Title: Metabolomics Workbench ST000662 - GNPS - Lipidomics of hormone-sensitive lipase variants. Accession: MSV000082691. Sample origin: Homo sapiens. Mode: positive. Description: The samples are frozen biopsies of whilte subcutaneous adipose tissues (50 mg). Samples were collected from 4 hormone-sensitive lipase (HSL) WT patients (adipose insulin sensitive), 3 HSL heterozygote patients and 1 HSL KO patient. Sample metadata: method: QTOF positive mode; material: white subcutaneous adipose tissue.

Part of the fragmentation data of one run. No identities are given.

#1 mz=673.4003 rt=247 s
116.969 9
195.036 100
441.989 3
560.062 9
569.177 4
578.071 3
614.179 14
615.190 25
616.178 4
632.181 17
638.473 3
655.136 5
655.541 7
673.406 59

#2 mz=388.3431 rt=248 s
57.074 4
71.088 7
83.052 4
101.062 14
111.045 19
116.968 23
129.055 92
147.066 25
195.036 61
241.181 21
259.190 26
371.058 14
371.228 5
371.317 100

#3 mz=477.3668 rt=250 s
58.888 3
59.064 73
84.084 4
193.056 4
195.037 10
258.188 8
260.207 3
373.302 6
417.287 6
417.330 6
431.340 4
435.340 4
460.283 8
477.361 100

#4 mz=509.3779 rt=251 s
59.065 23
116.968 8
139.078 7
195.032 7
315.164 8
315.347 24
418.371 13
431.200 26
449.007 10
451.254 25
464.375 46
491.279 5
492.413 7
509.371 100

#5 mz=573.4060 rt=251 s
59.064 68
111.093 18
165.089 5
195.036 100
300.148 13
425.223 8
425.237 27
426.322 16
435.311 20
453.250 4
477.939 13
482.282 14
513.223 9
556.361 5

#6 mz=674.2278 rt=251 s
195.038 4
555.166 2
557.165 6
614.181 38
616.176 100
618.004 1
638.162 2
639.484 1
674.229 23

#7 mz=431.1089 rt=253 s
116.968 17
134.979 4
152.989 2
167.069 2
195.036 58
237.082 100
371.297 1
414.350 1
431.108 4

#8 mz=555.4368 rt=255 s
59.065 46
217.020 34
355.065 8
361.250 8
377.266 24
435.233 18
451.234 14
453.218 9
493.255 24
495.225 7
495.248 26
495.305 7
537.316 23
555.436 100

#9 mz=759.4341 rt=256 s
116.969 8
184.073 38
185.076 4
195.036 100
361.308 3
371.051 7
565.070 7
565.343 5
565.403 4
618.513 6
701.362 5
741.519 11
741.555 23
759.433 73

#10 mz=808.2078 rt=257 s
184.073 4
555.164 2
614.180 100
616.176 9
625.518 1
773.553 1
790.573 4
805.661 1
808.211 99

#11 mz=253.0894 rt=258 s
59.065 51
88.938 2
114.953 3
116.969 85
134.979 6
152.989 4
195.036 100
253.090 11

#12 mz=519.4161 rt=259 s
59.064 21
177.053 6
182.156 2
195.037 5
199.182 3
347.292 4
361.327 5
443.349 3
459.279 15
459.349 5
461.362 6
501.359 18
501.399 2
519.415 100

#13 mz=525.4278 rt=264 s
59.063 19
59.072 9
184.074 4
356.235 27
356.746 26
356.754 6
376.286 18
379.346 6
465.261 7
465.310 31
480.379 18
484.334 4
508.306 14
525.422 100

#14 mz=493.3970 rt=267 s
59.063 79
135.118 3
165.089 5
195.038 5
339.346 5
392.259 3
392.279 6
412.111 4
433.366 6
440.293 6
452.296 7
457.308 5
458.377 9
493.401 100

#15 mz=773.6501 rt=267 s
184.074 27
185.076 3
360.320 2
376.290 10
394.302 1
419.315 3
434.935 2
436.249 1
436.310 100
713.506 1
756.561 2
771.135 2
773.646 68

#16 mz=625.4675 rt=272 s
59.064 27
116.967 2
167.069 3
195.036 21
209.136 2
237.081 9
431.110 7
431.352 38
565.262 3
565.409 3
584.307 2
607.270 3
607.416 2
625.472 100

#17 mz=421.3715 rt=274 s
57.074 7
59.065 7
71.088 10
85.105 8
99.046 9
149.023 18
150.027 13
151.029 9
155.070 9
257.002 13
323.331 24
379.358 100
403.358 13
421.366 65

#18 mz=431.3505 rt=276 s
116.969 14
134.978 2
165.092 1
167.070 20
175.075 3
181.086 1
195.036 43
203.107 1
207.102 2
237.083 60
396.343 1
413.340 2
413.377 3
431.351 100

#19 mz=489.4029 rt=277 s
59.064 12
167.069 14
195.037 6
237.083 8
265.063 9
321.126 18
377.186 29
429.332 19
429.359 9
431.353 100
433.249 13
445.368 4
471.362 14
489.401 68

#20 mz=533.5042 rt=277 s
59.065 3
116.969 4
195.038 17
196.038 3
196.170 51
213.197 17
417.248 2
471.347 2
473.288 4
473.321 4
501.354 5
515.486 4
516.472 16
533.503 100

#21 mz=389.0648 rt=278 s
116.969 32
134.979 5
152.990 2
195.037 100
329.008 2
371.055 18
389.066 7

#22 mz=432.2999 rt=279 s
89.061 1
116.967 3
133.086 1
134.982 1
166.061 2
167.071 2
172.049 2
195.036 14
196.039 5
237.083 7
238.087 12
391.317 3
415.240 1
432.299 100

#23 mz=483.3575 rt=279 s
59.065 15
121.103 2
137.136 5
182.091 2
203.104 2
261.161 3
275.162 3
423.307 2
425.307 13
425.332 2
441.330 3
442.294 24
465.349 19
483.355 100

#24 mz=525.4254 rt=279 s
59.065 28
59.086 3
165.088 1
177.093 5
195.035 8
203.106 3
430.373 9
448.375 3
465.318 5
490.387 12
490.399 3
508.301 5
525.425 100

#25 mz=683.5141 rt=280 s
59.071 2
195.035 5
383.243 3
489.359 5
489.957 8
493.384 5
494.391 6
500.441 9
616.173 2
623.187 3
623.259 6
623.317 5
624.436 13
683.513 100

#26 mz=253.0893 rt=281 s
59.064 46
88.938 3
114.952 4
116.969 86
134.979 6
152.989 3
195.036 100
253.089 9

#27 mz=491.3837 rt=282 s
59.065 56
116.967 6
165.089 8
175.073 6
191.105 9
195.038 14
203.107 7
205.122 9
217.128 12
219.136 6
427.348 5
449.361 13
473.378 5
491.385 100

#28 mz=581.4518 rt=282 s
59.064 12
59.074 5
59.080 5
119.085 2
147.116 4
191.144 2
195.033 7
387.095 7
387.325 9
443.328 5
505.385 8
546.495 16
564.505 5
581.452 100

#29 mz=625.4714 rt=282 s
59.064 70
59.074 19
180.979 16
195.036 79
237.083 75
341.303 25
369.230 29
371.052 13
431.113 23
431.350 14
467.351 100
565.328 13
565.412 31
607.488 19

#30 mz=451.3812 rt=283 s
59.065 10
71.089 5
155.070 5
165.091 11
177.090 5
191.108 5
233.191 7
279.197 11
293.216 6
335.256 13
391.322 10
433.364 8
434.331 8
451.374 100

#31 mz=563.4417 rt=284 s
59.064 69
59.088 1
101.111 2
130.165 2
165.092 4
211.153 1
427.356 12
445.363 24
483.324 3
487.372 14
503.293 7
545.505 9
546.444 4
563.444 100

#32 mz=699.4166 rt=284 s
184.072 100
195.036 94
335.259 13
365.263 7
522.154 11
579.531 13
594.179 7
595.179 41
601.516 32
638.157 9
639.164 80
639.209 11
657.173 12
699.417 18

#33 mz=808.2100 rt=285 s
184.074 4
399.246 1
555.172 4
614.183 91
614.239 2
616.180 7
749.506 3
764.093 1
773.542 1
790.577 8
805.600 2
808.208 100

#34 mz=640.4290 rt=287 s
116.968 10
134.979 2
165.091 25
195.036 100
205.123 2
428.017 1
428.366 2
429.372 23
446.400 5
623.400 6
640.427 64

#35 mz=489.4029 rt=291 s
59.064 24
167.073 2
176.079 2
237.082 4
327.258 2
429.333 7
429.371 13
431.352 18
447.368 3
454.368 3
456.357 4
471.381 3
487.862 2
489.402 100

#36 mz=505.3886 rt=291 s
59.064 4
137.061 4
165.090 4
291.234 4
305.248 3
319.227 4
399.364 6
403.357 19
417.374 24
427.355 6
445.309 18
445.367 43
487.374 4
505.389 100

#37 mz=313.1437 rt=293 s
59.066 4
59.087 4
82.067 4
91.056 77
109.100 4
118.085 5
119.088 7
123.079 3
149.024 100
205.087 30
212.061 3
239.068 7
271.128 3
313.145 45

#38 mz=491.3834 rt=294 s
59.064 90
71.085 3
165.089 6
178.096 2
195.041 4
237.095 3
390.188 3
431.261 4
431.377 5
432.347 7
433.359 5
473.421 3
474.366 2
491.385 100

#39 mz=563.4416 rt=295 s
59.062 15
59.069 9
100.112 13
101.115 13
118.088 9
195.033 9
427.359 9
441.324 17
445.369 41
502.317 7
503.315 10
503.341 16
545.349 12
563.442 100

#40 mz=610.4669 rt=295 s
165.091 35
167.070 5
195.047 4
266.996 4
355.070 8
431.346 4
431.389 100
432.355 25
485.357 8
505.398 4
547.404 5
550.433 5
593.446 23
610.463 99

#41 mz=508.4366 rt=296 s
59.063 6
125.066 5
195.034 10
207.114 5
239.234 5
445.374 26
448.376 14
467.362 12
473.392 5
476.374 14
476.399 9
490.461 10
491.316 7
508.431 100

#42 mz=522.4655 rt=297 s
59.063 44
60.066 6
60.084 5
147.102 8
253.163 5
330.210 5
341.017 7
429.083 14
445.385 7
481.300 6
505.448 10
505.471 6
520.796 5
522.471 100

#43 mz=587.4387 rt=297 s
116.968 2
195.035 7
196.039 3
250.180 4
439.328 3
454.347 7
467.361 2
525.333 3
527.369 100
528.307 4
546.317 4
546.375 5
569.440 6
587.432 18

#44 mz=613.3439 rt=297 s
59.065 3
116.969 9
134.979 3
152.989 2
195.035 100
419.224 2
419.359 3
429.371 1
455.346 7
509.027 2
560.431 1
578.453 5
595.441 2
613.340 33

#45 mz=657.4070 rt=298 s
116.968 7
184.074 3
195.035 100
309.049 2
431.348 2
445.385 3
468.376 6
537.305 2
557.164 6
616.173 94
617.175 7
640.432 2
640.502 2
657.404 18

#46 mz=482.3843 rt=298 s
59.064 8
163.147 6
165.091 8
203.107 7
308.307 5
309.304 6
405.377 16
419.381 10
424.335 100
429.364 8
441.296 25
447.376 96
465.386 19
482.390 26

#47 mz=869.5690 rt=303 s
184.074 23
657.535 1
675.543 100
809.465 1
869.574 51

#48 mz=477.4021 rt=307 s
59.063 100
153.054 10
195.035 3
343.300 3
403.350 6
407.348 4
417.336 9
419.352 56
435.346 4
445.370 5
459.348 6
459.388 7
475.865 3
477.401 29

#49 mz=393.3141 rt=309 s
69.073 2
149.024 13
150.027 7
151.029 4
167.033 2
171.117 2
183.117 2
195.037 2
209.135 2
253.157 4
267.175 3
268.183 18
269.193 2
393.315 100

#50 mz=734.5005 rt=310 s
184.074 3
435.274 1
540.477 7
549.488 31
557.162 2
616.178 100
664.470 4
674.230 17
676.550 2
723.543 1
734.501 20

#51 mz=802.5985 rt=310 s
184.073 21
444.221 2
500.485 2
504.297 2
518.487 2
664.474 2
723.544 7
724.548 3
740.516 3
743.428 2
772.525 2
784.586 48
800.002 1
802.592 100

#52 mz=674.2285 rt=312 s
557.163 4
614.180 15
616.176 100
674.227 22

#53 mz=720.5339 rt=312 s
184.072 3
262.255 1
280.265 2
500.481 6
501.494 1
518.491 7
524.490 2
616.177 8
654.414 2
674.222 1
680.433 3
690.993 4
718.750 1
720.532 100

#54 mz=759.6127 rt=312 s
124.999 1
184.073 42
185.077 2
503.336 1
618.519 5
683.546 1
701.558 100
741.554 3
741.579 1
757.170 2

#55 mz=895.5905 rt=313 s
184.072 17
614.179 1
623.504 2
664.456 1
683.550 1
701.559 100
723.545 1
835.921 1
886.948 1
895.586 31

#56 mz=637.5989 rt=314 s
59.064 8
195.032 3
210.186 1
217.013 1
227.215 1
339.286 3
496.439 3
547.518 21
577.336 2
619.466 1
619.544 1
620.471 2
620.498 1
637.600 100

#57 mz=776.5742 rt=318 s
184.073 14
429.377 1
501.353 1
571.472 1
575.503 4
593.452 5
614.175 1
716.469 2
717.449 6
741.609 1
758.580 1
759.539 1
774.093 1
776.578 100

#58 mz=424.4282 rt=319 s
59.063 100
149.131 7
165.090 17
166.096 13
203.103 6
206.127 8
230.251 36
267.170 7
364.266 8
383.332 8
407.322 7
407.338 10
407.368 7
424.427 30

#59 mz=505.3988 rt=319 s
59.064 42
165.091 8
167.070 10
179.070 5
209.081 7
427.358 10
445.368 31
447.377 5
447.395 4
463.380 8
464.345 6
487.374 6
488.422 5
505.397 100

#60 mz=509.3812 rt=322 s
116.971 5
139.078 4
153.126 5
154.912 2
161.131 3
193.086 1
195.034 5
195.049 3
207.137 51
235.131 29
253.144 19
290.265 4
468.349 1
509.382 100
